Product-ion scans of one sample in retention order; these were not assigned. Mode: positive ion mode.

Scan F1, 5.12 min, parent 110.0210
77.999[287]
82.996[317]
86.013[337]
87.005[921]
88.004[248]
92.048[218]
96.015[456]
99.012[1000]
99.950[158]
108.019[307]

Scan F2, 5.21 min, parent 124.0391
80.052[71]
124.039[1000]

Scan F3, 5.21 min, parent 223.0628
109.102[152]
159.111[143]
163.037[143]
165.961[143]
191.003[162]
196.090[138]
202.117[162]
207.033[305]
214.974[138]
223.066[1000]

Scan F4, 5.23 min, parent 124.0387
80.051[50]
124.039[1000]

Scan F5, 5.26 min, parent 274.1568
113.960[280]
152.068[318]
209.123[288]
224.122[833]
233.129[879]
235.053[311]
250.133[394]
263.146[409]
272.153[1000]
274.158[538]

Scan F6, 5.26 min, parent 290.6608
131.001[430]
178.080[149]
205.103[172]
245.122[177]
252.109[167]
255.159[235]
261.142[339]
273.136[154]
279.157[1000]
288.170[177]

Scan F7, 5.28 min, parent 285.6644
206.113[259]
215.119[591]
224.124[1000]
233.130[696]
242.136[196]
251.136[123]
254.145[241]
263.152[351]
272.155[495]
274.155[326]

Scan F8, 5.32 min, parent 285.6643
206.115[239]
215.121[293]
224.124[894]
233.128[590]
242.135[420]
251.137[336]
254.145[380]
263.149[1000]
272.157[539]
274.156[297]

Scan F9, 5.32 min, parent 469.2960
371.264[306]
429.225[321]
431.282[273]
437.276[700]
437.774[406]
446.277[1000]
446.783[541]
447.241[568]
448.247[418]
465.251[309]

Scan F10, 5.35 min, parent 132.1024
86.097[1000]
87.105[46]
112.026[76]
115.961[46]
121.032[58]
132.103[585]

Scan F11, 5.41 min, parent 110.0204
77.999[988]
79.019[282]
87.006[1000]
88.005[247]
98.018[529]
99.949[341]

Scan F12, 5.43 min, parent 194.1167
107.031[60]
135.045[811]
136.051[96]
152.931[48]
153.948[64]
171.949[129]
177.093[104]
178.112[52]
185.024[120]
194.115[1000]

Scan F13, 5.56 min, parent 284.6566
167.034[317]
174.081[255]
214.112[387]
223.118[1000]
232.121[823]
233.120[165]
253.136[403]
261.861[185]
262.137[263]
273.148[235]

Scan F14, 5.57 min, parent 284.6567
144.051[320]
195.098[417]
215.109[330]
223.120[1000]
227.068[330]
231.071[379]
232.126[622]
241.128[543]
250.130[379]
262.139[427]

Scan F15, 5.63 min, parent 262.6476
161.122[177]
199.151[180]
203.098[239]
206.115[224]
215.116[729]
224.125[1000]
230.087[184]
233.128[463]
242.134[345]
261.132[655]

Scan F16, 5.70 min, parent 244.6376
131.002[196]
144.060[140]
150.136[149]
152.056[136]
182.094[132]
193.047[128]
224.129[459]
229.052[132]
233.130[413]
242.136[1000]

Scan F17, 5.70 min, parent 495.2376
97.063[63]
169.074[68]
177.050[72]
326.098[78]
357.282[83]
375.234[68]
397.274[1000]
398.274[338]
465.257[124]
476.337[65]

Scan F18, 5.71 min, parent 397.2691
188.063[122]
249.076[118]
267.165[127]
270.143[135]
313.207[148]
319.169[118]
335.236[139]
357.236[207]
357.273[333]
397.268[1000]

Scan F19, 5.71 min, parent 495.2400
139.053[84]
152.009[99]
221.042[79]
285.708[94]
318.179[101]
335.183[141]
397.269[1000]
398.272[225]
454.737[116]
456.354[84]

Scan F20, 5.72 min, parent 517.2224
142.937[828]
201.155[151]
217.089[167]
270.063[151]
391.211[187]
397.240[278]
449.257[197]
498.484[303]
499.248[187]
517.228[1000]

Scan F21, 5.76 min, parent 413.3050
157.101[253]
159.120[161]
182.811[180]
253.979[166]
271.209[166]
358.123[180]
395.301[383]
396.305[244]
411.249[230]
413.308[1000]

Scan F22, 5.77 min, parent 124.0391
84.960[30]
95.059[56]
107.029[66]
124.041[1000]

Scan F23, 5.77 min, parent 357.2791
97.067[152]
119.085[164]
175.145[275]
205.961[125]
243.049[104]
247.166[137]
261.184[116]
337.201[155]
355.262[567]
357.275[1000]

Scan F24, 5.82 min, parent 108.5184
78.002[478]
87.003[1000]
99.015[448]
99.947[373]

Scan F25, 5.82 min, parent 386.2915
85.029[117]
109.101[160]
183.171[155]
201.102[119]
326.096[102]
326.155[87]
339.099[90]
369.243[167]
384.295[92]
386.293[1000]

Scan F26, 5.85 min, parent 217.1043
85.880[98]
98.974[138]
108.090[94]
140.998[81]
148.083[94]
153.974[102]
171.105[114]
174.962[110]
180.091[73]
217.104[1000]

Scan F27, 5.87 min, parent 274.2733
124.999[80]
148.061[89]
161.131[63]
197.049[69]
201.890[80]
221.098[98]
256.243[75]
259.134[66]
260.097[80]
274.272[1000]

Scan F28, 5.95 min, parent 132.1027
86.098[812]
87.100[94]
115.081[37]
115.962[30]
119.074[66]
132.101[1000]

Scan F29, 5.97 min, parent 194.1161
98.990[101]
120.085[97]
135.044[530]
149.010[113]
153.975[81]
159.045[105]
170.995[125]
171.986[97]
184.081[109]
194.119[1000]

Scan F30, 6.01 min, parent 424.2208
120.076[107]
186.126[369]
231.153[252]
277.152[346]
321.092[128]
339.222[124]
379.204[121]
405.261[242]
408.932[111]
424.220[1000]

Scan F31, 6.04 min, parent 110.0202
87.007[1000]
95.011[190]
96.010[750]
98.015[393]
99.012[417]
99.084[95]
99.949[327]
107.011[196]
108.020[149]

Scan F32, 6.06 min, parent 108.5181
76.994[212]
78.002[257]
86.008[283]
87.006[1000]
96.010[345]

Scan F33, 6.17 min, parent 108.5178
85.051[438]
87.006[1000]
94.008[137]
95.009[225]
96.010[788]
107.014[500]

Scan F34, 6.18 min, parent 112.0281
84.020[226]
88.006[255]
88.949[95]
93.022[107]
97.008[288]
99.019[53]
100.013[181]
101.012[136]
109.021[152]
112.028[1000]

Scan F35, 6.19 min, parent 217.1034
98.978[81]
133.928[97]
135.121[139]
149.017[136]
167.021[81]
173.085[107]
176.999[136]
194.105[165]
209.130[113]
217.105[1000]

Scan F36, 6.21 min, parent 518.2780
413.237[454]
414.245[140]
431.244[561]
449.251[485]
450.260[208]
467.267[534]
468.266[153]
477.255[287]
495.262[1000]
496.270[192]

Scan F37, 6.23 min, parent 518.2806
395.225[340]
413.235[359]
431.252[349]
432.250[212]
449.258[497]
467.263[388]
495.262[1000]
496.277[269]
497.279[224]
515.351[179]

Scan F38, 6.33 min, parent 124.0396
107.950[86]
113.965[70]
124.041[1000]

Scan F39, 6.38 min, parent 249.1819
104.070[149]
125.090[144]
133.970[135]
190.101[125]
194.070[159]
197.772[149]
210.106[135]
221.959[154]
227.113[183]
249.184[1000]

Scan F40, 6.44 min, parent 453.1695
119.084[113]
153.042[88]
233.033[119]
308.175[94]
362.080[94]
366.673[100]
369.272[116]
373.258[91]
415.299[94]
453.171[1000]

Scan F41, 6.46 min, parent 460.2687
119.086[1000]
135.080[305]
281.135[125]
282.140[62]
286.248[51]
293.101[75]
415.213[832]
416.215[59]
417.824[50]
460.270[521]

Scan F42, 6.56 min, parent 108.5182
78.000[228]
85.007[277]
86.005[277]
87.003[1000]
96.010[812]
98.013[307]
105.029[257]

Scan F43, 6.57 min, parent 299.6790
161.131[151]
215.122[187]
238.135[241]
247.146[215]
256.151[1000]
257.151[193]
265.154[399]
268.158[277]
285.700[148]
286.170[344]

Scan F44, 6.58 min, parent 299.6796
135.115[458]
145.105[422]
175.150[554]
210.129[410]
212.088[578]
238.140[928]
247.148[687]
256.152[1000]
265.146[771]
268.156[879]

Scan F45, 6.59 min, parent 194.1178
89.061[76]
98.986[61]
135.039[144]
150.969[63]
152.934[102]
157.009[78]
169.094[78]
187.896[78]
191.113[81]
194.119[1000]

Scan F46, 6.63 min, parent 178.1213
113.964[61]
119.047[61]
127.007[68]
130.999[219]
147.073[81]
149.012[197]
153.005[90]
167.020[55]
167.920[77]
178.122[1000]

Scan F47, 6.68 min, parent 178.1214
98.986[115]
119.049[167]
131.072[74]
134.927[77]
149.012[173]
150.153[124]
155.933[43]
159.965[53]
167.023[139]
178.123[1000]

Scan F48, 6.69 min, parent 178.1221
112.993[112]
118.944[98]
131.001[265]
138.911[87]
141.930[112]
149.011[254]
153.934[108]
168.088[87]
169.011[115]
178.120[1000]

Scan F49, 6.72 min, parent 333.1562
145.030[61]
161.063[71]
177.005[73]
191.021[68]
221.024[63]
228.054[153]
285.174[105]
285.239[63]
303.185[65]
333.157[1000]

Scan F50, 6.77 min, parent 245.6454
81.070[519]
143.049[538]
151.071[387]
171.088[292]
217.048[349]
225.129[953]
230.765[368]
234.137[1000]
236.122[425]
237.143[415]

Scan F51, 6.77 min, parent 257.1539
81.072[117]
83.088[122]
216.127[434]
225.132[984]
233.133[120]
234.137[1000]
237.143[278]
243.144[192]
246.147[716]
255.150[128]

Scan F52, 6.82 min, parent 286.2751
79.056[772]
127.035[829]
133.102[800]
137.092[857]
188.927[857]
194.137[857]
231.135[743]
243.148[971]
259.146[1000]
263.004[772]

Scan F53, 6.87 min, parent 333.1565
85.029[43]
131.003[38]
149.026[44]
156.038[43]
158.996[38]
191.039[48]
285.173[57]
303.186[32]
331.258[69]
333.157[1000]

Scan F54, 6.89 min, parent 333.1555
85.026[38]
149.011[38]
193.034[40]
233.056[37]
267.166[52]
286.171[44]
294.149[37]
331.258[51]
331.300[58]
333.155[1000]

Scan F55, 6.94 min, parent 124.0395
115.962[39]
124.039[1000]

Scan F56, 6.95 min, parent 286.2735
89.054[94]
95.084[165]
118.926[130]
190.963[91]
240.273[100]
247.136[109]
256.258[127]
267.817[97]
268.266[127]
286.276[1000]

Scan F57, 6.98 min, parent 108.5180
78.000[394]
88.009[508]
94.012[1000]
96.010[492]
98.016[820]

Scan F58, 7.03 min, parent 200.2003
84.084[107]
98.976[120]
134.961[70]
136.955[84]
151.983[81]
155.980[97]
158.958[141]
177.984[86]
195.965[73]
200.200[1000]

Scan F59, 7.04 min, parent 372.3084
85.029[359]
221.196[81]
279.036[97]
313.161[85]
313.234[127]
316.154[97]
331.098[104]
357.274[127]
364.708[88]
372.307[1000]

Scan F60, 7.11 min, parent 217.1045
80.949[103]
133.928[72]
151.933[76]
169.088[124]
169.948[79]
174.946[124]
177.006[247]
194.978[175]
205.142[93]
217.107[1000]

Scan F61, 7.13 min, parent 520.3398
104.110[131]
124.998[300]
135.122[183]
149.009[172]
184.072[1000]
307.195[142]
501.201[142]
517.323[251]
518.296[281]
520.335[787]

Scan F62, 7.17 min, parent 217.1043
81.077[131]
140.006[139]
174.997[127]
175.147[135]
196.824[139]
204.169[245]
205.064[180]
205.173[163]
206.117[151]
217.105[1000]

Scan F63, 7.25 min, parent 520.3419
104.109[126]
125.000[26]
166.065[32]
184.074[462]
185.076[39]
283.104[19]
445.195[20]
502.330[42]
517.304[21]
520.340[1000]

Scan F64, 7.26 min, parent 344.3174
203.003[121]
255.973[128]
282.272[249]
284.301[156]
292.133[125]
300.287[459]
306.109[292]
328.656[125]
342.214[128]
344.314[1000]

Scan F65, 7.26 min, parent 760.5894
88.040[35]
131.006[27]
184.074[1000]
185.074[88]
236.991[33]
401.662[30]
427.758[37]
575.507[30]
592.384[33]
760.588[523]

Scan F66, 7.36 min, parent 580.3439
81.070[61]
123.116[74]
135.123[53]
149.130[61]
162.025[151]
179.048[406]
216.032[59]
308.088[296]
451.297[76]
580.341[1000]

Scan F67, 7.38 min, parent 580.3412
76.023[71]
81.071[154]
149.129[68]
161.136[117]
162.024[381]
179.049[361]
233.064[83]
245.060[84]
308.082[323]
580.348[1000]

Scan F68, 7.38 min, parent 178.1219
91.053[158]
131.008[118]
140.999[125]
148.071[96]
149.017[129]
151.015[74]
153.938[103]
167.011[81]
175.101[88]
178.124[1000]

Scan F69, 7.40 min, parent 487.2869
159.009[31]
302.938[29]
303.199[29]
313.276[107]
362.206[30]
401.175[37]
408.793[51]
433.271[29]
451.498[31]
487.284[1000]

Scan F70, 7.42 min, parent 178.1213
97.992[68]
112.993[79]
130.984[84]
137.925[55]
149.012[134]
155.972[71]
159.968[76]
160.007[89]
166.097[97]
178.122[1000]

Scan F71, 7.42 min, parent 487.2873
243.011[106]
306.120[103]
313.268[225]
314.280[103]
335.703[106]
373.118[83]
438.717[96]
484.288[158]
484.410[171]
487.291[1000]

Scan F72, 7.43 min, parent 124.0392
84.959[62]
124.042[1000]

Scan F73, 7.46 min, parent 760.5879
184.073[1000]
185.080[85]
188.123[23]
320.773[20]
329.217[28]
478.324[26]
537.172[22]
577.408[22]
595.421[22]
760.586[458]

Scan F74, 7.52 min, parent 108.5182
86.497[50]
89.512[132]
95.770[105]
96.011[264]
97.500[168]
97.966[118]
98.513[1000]
106.521[168]

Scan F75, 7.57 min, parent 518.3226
86.098[88]
104.108[217]
126.023[67]
240.095[103]
313.280[94]
459.252[548]
460.251[79]
515.317[109]
515.821[79]
518.324[1000]

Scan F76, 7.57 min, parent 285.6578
85.105[413]
165.169[315]
180.960[326]
184.069[446]
239.245[315]
248.093[359]
255.076[359]
268.302[1000]
276.869[380]
284.135[348]

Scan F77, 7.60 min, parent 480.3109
83.088[82]
149.132[80]
216.065[59]
308.289[111]
339.288[1000]
340.292[273]
431.300[61]
437.145[68]
461.259[62]
480.310[180]

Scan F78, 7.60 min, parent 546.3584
104.106[116]
125.001[104]
136.062[87]
184.073[943]
226.130[87]
473.199[76]
473.225[78]
479.704[68]
493.600[68]
546.352[1000]

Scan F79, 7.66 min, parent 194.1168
99.990[50]
135.043[88]
135.986[82]
149.009[66]
176.023[107]
179.006[57]
183.237[88]
194.115[1000]

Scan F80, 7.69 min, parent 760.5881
86.097[26]
125.003[31]
184.073[1000]
185.076[64]
550.801[20]
741.344[21]
760.589[474]

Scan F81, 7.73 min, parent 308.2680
109.075[70]
140.144[60]
193.954[68]
240.233[1000]
241.222[148]
251.912[66]
259.112[106]
267.972[60]
276.150[68]
308.265[884]

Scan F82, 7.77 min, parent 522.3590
86.097[31]
104.108[262]
125.001[53]
184.073[508]
339.289[88]
504.375[34]
507.498[53]
519.303[32]
520.269[31]
522.357[1000]

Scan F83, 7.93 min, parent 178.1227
126.963[70]
134.095[116]
149.017[54]
149.091[128]
149.930[112]
153.936[78]
160.085[107]
163.988[87]
169.998[95]
178.119[1000]

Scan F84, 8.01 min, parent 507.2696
86.098[113]
87.103[151]
104.107[668]
125.000[177]
176.993[153]
184.073[672]
194.996[209]
339.285[135]
365.314[147]
507.271[1000]

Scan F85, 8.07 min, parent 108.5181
79.020[688]
87.005[1000]
96.010[350]
98.016[763]
100.048[137]
105.019[337]

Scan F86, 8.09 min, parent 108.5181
87.006[1000]
96.012[766]
98.017[355]

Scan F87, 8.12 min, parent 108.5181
87.005[1000]
95.010[97]
97.008[273]
99.949[227]

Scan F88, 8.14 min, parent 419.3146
145.100[196]
187.151[159]
245.158[167]
309.258[708]
310.261[212]
337.240[186]
355.263[255]
373.271[528]
374.278[263]
419.312[1000]

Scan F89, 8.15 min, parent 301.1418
109.104[116]
121.034[157]
143.085[129]
150.059[149]
205.084[141]
254.883[141]
257.085[129]
261.896[137]
263.144[120]
301.138[1000]

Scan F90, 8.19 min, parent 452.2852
109.110[169]
149.135[211]
162.025[305]
180.035[297]
221.090[154]
280.298[1000]
281.302[241]
298.209[154]
298.314[192]
409.284[147]

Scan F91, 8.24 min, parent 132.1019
86.098[1000]
90.901[43]
100.997[65]
109.026[93]
111.023[221]
112.024[76]
113.963[61]
114.962[61]
121.963[48]
132.103[968]

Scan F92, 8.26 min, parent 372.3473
88.075[97]
183.079[107]
198.126[110]
267.141[107]
310.307[605]
311.316[168]
321.248[104]
328.322[337]
328.668[100]
372.350[1000]

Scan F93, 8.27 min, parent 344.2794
76.041[552]
83.089[88]
111.117[80]
191.182[74]
216.995[74]
252.228[105]
297.975[72]
326.269[1000]
327.271[69]
344.281[545]

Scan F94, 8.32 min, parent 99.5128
78.000[147]
78.999[228]
87.011[360]
88.007[147]
88.023[191]
96.008[198]
97.010[1000]

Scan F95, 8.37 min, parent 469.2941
98.986[249]
109.105[99]
155.010[1000]
173.020[254]
229.045[387]
271.116[116]
299.240[85]
395.241[107]
428.217[107]
469.294[714]

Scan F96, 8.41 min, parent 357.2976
83.086[176]
84.091[117]
121.102[321]
135.115[410]
247.238[310]
265.253[828]
267.259[207]
319.189[121]
339.288[1000]
340.287[145]

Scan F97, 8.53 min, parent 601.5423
153.126[60]
165.165[56]
247.241[63]
265.249[196]
266.257[56]
283.263[598]
284.267[120]
341.303[1000]
342.307[171]
583.324[170]

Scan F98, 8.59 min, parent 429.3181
85.028[53]
155.003[43]
183.107[45]
250.913[42]
274.950[47]
304.936[46]
315.822[58]
359.231[55]
400.293[42]
429.319[1000]

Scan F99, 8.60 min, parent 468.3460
123.078[39]
283.174[172]
294.314[35]
425.306[373]
426.305[71]
427.318[46]
450.339[171]
451.357[74]
466.325[122]
468.343[1000]

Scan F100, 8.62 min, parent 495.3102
81.072[175]
95.085[149]
98.985[271]
123.121[115]
155.010[1000]
173.022[325]
229.047[385]
245.047[117]
247.057[151]
495.310[866]

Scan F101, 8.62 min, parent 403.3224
95.088[90]
161.129[96]
175.147[152]
187.146[88]
189.162[232]
243.218[144]
275.198[148]
321.261[99]
385.311[1000]
386.311[283]

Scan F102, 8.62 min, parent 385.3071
115.073[104]
149.132[84]
155.109[84]
161.130[134]
184.120[81]
201.168[94]
215.182[144]
276.252[84]
383.782[106]
385.304[1000]

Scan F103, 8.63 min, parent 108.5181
77.001[507]
87.008[493]
96.008[274]
98.016[1000]

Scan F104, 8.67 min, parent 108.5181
87.007[309]
95.012[362]
96.012[1000]
98.014[649]

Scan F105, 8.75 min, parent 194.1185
109.103[96]
135.046[381]
144.973[66]
150.015[81]
150.099[108]
164.103[69]
169.988[66]
170.942[72]
176.938[72]
194.118[1000]

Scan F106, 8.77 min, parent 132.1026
86.097[1000]
87.094[48]
91.058[55]
94.000[48]
94.015[70]
97.010[80]
113.944[65]
113.966[88]
115.963[53]
132.103[504]

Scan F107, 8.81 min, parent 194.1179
125.967[84]
135.046[422]
136.049[81]
137.051[90]
150.983[81]
157.007[84]
170.974[105]
176.988[117]
180.052[84]
194.115[1000]

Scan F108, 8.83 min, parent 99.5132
78.003[371]
79.020[314]
87.004[693]
87.968[258]
88.002[403]
88.083[177]
90.947[105]
96.009[468]
97.010[508]
98.008[1000]

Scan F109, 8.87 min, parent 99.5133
77.998[312]
79.001[250]
86.888[240]
87.006[323]
88.005[229]
92.949[302]
94.000[312]
96.012[1000]
97.009[573]

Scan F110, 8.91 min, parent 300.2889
85.104[127]
95.084[141]
121.101[173]
149.133[132]
170.997[205]
211.138[132]
212.918[127]
269.158[136]
294.961[146]
300.286[1000]

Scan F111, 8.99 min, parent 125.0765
84.962[281]
85.048[354]
107.051[198]
115.966[1000]
117.023[250]
125.080[917]

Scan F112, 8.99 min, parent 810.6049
125.000[48]
184.073[1000]
185.074[47]
308.295[36]
534.522[40]
552.540[146]
553.532[39]
666.184[31]
807.566[35]
810.602[399]

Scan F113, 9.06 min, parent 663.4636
254.076[55]
273.180[59]
277.139[57]
337.280[99]
339.285[101]
475.143[72]
565.052[60]
618.858[59]
645.299[82]
663.463[1000]

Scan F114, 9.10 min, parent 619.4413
111.116[67]
148.117[69]
216.931[75]
284.891[71]
339.223[65]
346.802[69]
380.166[67]
421.863[90]
493.076[73]
619.441[1000]

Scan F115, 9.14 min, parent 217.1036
131.002[493]
133.929[241]
149.011[223]
167.026[197]
189.149[120]
197.118[591]
204.140[197]
206.126[1000]
215.128[124]
217.102[464]

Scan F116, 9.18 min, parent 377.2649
85.002[41]
151.093[41]
195.121[65]
227.199[45]
276.213[73]
309.899[52]
312.248[56]
374.762[166]
375.261[172]
377.263[1000]

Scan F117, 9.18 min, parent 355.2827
95.086[109]
149.133[63]
189.863[55]
221.228[51]
246.229[53]
263.232[362]
266.005[53]
285.760[68]
337.275[96]
355.280[1000]

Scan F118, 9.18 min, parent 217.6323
95.086[148]
121.104[136]
123.121[208]
149.015[388]
173.091[220]
194.897[136]
197.117[1000]
198.127[152]
201.088[152]
206.126[968]

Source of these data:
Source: Mus musculus
Instrument: maXis
Preparation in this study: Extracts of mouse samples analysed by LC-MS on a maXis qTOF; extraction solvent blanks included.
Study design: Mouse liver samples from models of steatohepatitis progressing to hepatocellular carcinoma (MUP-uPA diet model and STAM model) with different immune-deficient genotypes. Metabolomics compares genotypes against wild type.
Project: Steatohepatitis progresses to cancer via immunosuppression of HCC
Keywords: HCC, NAFLD, NASH
